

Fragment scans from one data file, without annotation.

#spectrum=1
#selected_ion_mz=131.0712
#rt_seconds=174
       m/z        int
---------------------
    85.066        100
   131.071         89
END

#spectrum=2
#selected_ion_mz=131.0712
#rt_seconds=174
       m/z        int
---------------------
    85.066        100
   131.071         81
END

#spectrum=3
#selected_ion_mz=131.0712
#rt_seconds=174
       m/z        int
---------------------
    85.066        100
   131.071         74
END

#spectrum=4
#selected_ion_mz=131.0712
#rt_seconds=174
       m/z        int
---------------------
    85.066        100
   131.071         69
END

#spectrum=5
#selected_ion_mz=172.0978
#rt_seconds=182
       m/z        int
---------------------
   130.087        100
   172.098         25
END

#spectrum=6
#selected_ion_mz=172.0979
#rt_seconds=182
       m/z        int
---------------------
   172.098        100
END

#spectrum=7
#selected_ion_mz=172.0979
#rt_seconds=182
       m/z        int
---------------------
   130.087        100
   172.098         25
END

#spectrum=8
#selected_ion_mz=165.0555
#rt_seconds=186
       m/z        int
---------------------
   165.056        100
END

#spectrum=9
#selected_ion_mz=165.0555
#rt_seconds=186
       m/z        int
---------------------
    72.993         17
   119.050         19
   136.932         14
   147.045        100
   165.056         39
END

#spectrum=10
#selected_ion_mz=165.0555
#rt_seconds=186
       m/z        int
---------------------
   136.932         33
   147.045        100
   165.056         44
END

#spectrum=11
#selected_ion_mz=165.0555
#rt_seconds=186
       m/z        int
---------------------
    72.993         17
   119.050         21
   136.932          9
   147.045        100
   165.055         43
END

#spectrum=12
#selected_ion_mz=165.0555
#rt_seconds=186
       m/z        int
---------------------
    72.993         18
   119.050         20
   136.932         10
   147.045        100
   165.055         44
END

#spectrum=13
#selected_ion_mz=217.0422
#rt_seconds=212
       m/z        int
---------------------
   217.042        100
END

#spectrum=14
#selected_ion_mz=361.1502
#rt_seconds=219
       m/z        int
---------------------
   361.150        100
END

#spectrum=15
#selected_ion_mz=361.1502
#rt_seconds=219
       m/z        int
---------------------
    81.034          6
    83.050         56
   127.040          6
   145.051         14
   233.103         24
   361.150        100
END

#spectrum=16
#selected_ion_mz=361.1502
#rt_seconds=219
       m/z        int
---------------------
    81.034          6
    83.050         57
   101.061          4
   127.040          6
   145.051         14
   233.103         24
   361.150        100
END

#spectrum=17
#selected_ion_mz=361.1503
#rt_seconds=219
       m/z        int
---------------------
    81.034          5
    83.050         57
   101.061          5
   127.040          5
   145.051         14
   233.103         27
   361.151        100
END

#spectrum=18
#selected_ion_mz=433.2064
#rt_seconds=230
       m/z        int
---------------------
    55.054          2
    83.049          6
   111.044         11
   127.075          3
   129.055          2
   155.070         63
   173.081         12
   217.107         10
   389.180         10
   433.207        100
END

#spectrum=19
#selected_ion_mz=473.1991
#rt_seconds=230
       m/z        int
---------------------
   245.086         25
   246.089          1
   433.207          8
   434.210          2
   451.217         30
   452.220          6
   453.222          1
   473.199        100
END

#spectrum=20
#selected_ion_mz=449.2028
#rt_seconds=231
       m/z        int
---------------------
    81.034         11
    83.050        100
   127.040         10
   233.103         52
   449.203         89
END

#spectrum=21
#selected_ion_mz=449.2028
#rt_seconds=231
       m/z        int
---------------------
    83.050        100
   233.103         53
   449.203         92
END

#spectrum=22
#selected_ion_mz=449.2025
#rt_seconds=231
       m/z        int
---------------------
    81.034         11
    83.050        100
   127.040         10
   233.103         53
   449.203         95
END

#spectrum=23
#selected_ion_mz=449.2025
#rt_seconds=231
       m/z        int
---------------------
    83.050        100
   233.103         58
   449.203         93
END

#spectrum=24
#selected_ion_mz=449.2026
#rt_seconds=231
       m/z        int
---------------------
   449.202        100
END

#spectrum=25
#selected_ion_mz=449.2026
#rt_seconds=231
       m/z        int
---------------------
    81.034         11
    83.050        100
   127.040         10
   145.051          5
   233.103         56
   343.140          4
   449.203         93
END

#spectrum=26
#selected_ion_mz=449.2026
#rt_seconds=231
       m/z        int
---------------------
    83.050         90
   233.103         48
   449.203        100
END

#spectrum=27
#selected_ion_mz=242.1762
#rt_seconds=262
       m/z        int
---------------------
   242.176        100
END

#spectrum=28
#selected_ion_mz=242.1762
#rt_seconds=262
       m/z        int
---------------------
   181.160         10
   225.150         21
   242.177        100
END

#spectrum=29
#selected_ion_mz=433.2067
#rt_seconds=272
       m/z        int
---------------------
    55.054          2
    83.049          6
   111.044         11
   127.075          3
   129.055          2
   155.070         59
   173.081         12
   217.107         10
   389.180         10
   433.206        100
END

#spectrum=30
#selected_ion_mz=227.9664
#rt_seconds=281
       m/z        int
---------------------
    78.919        100
   183.977          6
   227.967         38
END

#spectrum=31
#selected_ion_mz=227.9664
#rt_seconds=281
       m/z        int
---------------------
    78.919        100
   183.976          6
   227.966         37
END

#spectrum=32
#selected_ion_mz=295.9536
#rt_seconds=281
       m/z        int
---------------------
    78.919         44
   227.967        100
END

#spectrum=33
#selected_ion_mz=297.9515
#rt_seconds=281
       m/z        int
---------------------
   227.966        100
   228.969          9
   229.964         97
   230.967          9
   295.954         23
   297.952         23
END

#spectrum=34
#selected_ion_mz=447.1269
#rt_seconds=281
       m/z        int
---------------------
   211.971         45
   212.974          4
   213.969         43
   214.972          3
   229.981        100
   230.984          9
   231.979         97
   232.982          9
   447.127          7
END

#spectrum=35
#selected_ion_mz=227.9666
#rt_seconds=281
       m/z        int
---------------------
    78.919        100
   183.977          6
   227.967         35
END

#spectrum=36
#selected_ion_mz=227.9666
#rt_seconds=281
       m/z        int
---------------------
    78.919        100
   183.977          6
   227.967         38
END

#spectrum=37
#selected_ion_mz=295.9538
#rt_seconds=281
       m/z        int
---------------------
   227.967        100
   228.970          9
   229.964        100
   230.968          8
   295.954         23
END

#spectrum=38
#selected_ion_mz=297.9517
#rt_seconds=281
       m/z        int
---------------------
    80.917         40
   229.965        100
END

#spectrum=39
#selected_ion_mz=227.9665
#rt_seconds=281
       m/z        int
---------------------
    78.919        100
   183.977          6
   227.967         37
END

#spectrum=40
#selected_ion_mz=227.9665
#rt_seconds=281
       m/z        int
---------------------
    78.919        100
   183.977          7
   227.966         41
END

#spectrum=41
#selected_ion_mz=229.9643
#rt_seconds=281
       m/z        int
---------------------
    80.917        100
   185.975          6
   229.965         37
END

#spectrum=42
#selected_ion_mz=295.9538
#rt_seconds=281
       m/z        int
---------------------
    78.919         31
   227.967        100
   295.954          6
END

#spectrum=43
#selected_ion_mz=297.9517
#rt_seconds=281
       m/z        int
---------------------
    80.917         43
   229.964        100
   297.951          6
END

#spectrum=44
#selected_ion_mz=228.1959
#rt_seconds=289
       m/z        int
---------------------
   228.196        100
END

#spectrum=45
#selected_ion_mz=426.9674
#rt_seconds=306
       m/z        int
---------------------
    79.957         12
    80.965         24
   406.961         15
   426.968        100
END

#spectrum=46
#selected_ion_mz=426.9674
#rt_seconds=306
       m/z        int
---------------------
    79.957         13
    80.965         27
   406.961         17
   426.968        100
END

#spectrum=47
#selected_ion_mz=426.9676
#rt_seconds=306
       m/z        int
---------------------
   426.968        100
END

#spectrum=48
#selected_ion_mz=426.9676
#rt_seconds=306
       m/z        int
---------------------
    79.957         12
    80.965         25
   386.956          2
   406.962         15
   426.968        100
END

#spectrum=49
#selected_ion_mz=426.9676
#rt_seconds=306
       m/z        int
---------------------
    79.957         15
    80.965         30
   406.961         18
   426.968        100
END

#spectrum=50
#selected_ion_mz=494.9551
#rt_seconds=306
       m/z        int
---------------------
   494.955        100
END

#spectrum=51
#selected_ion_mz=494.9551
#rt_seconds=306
       m/z        int
---------------------
    80.965         21
   406.961         18
   426.968        100
   494.955         20
END
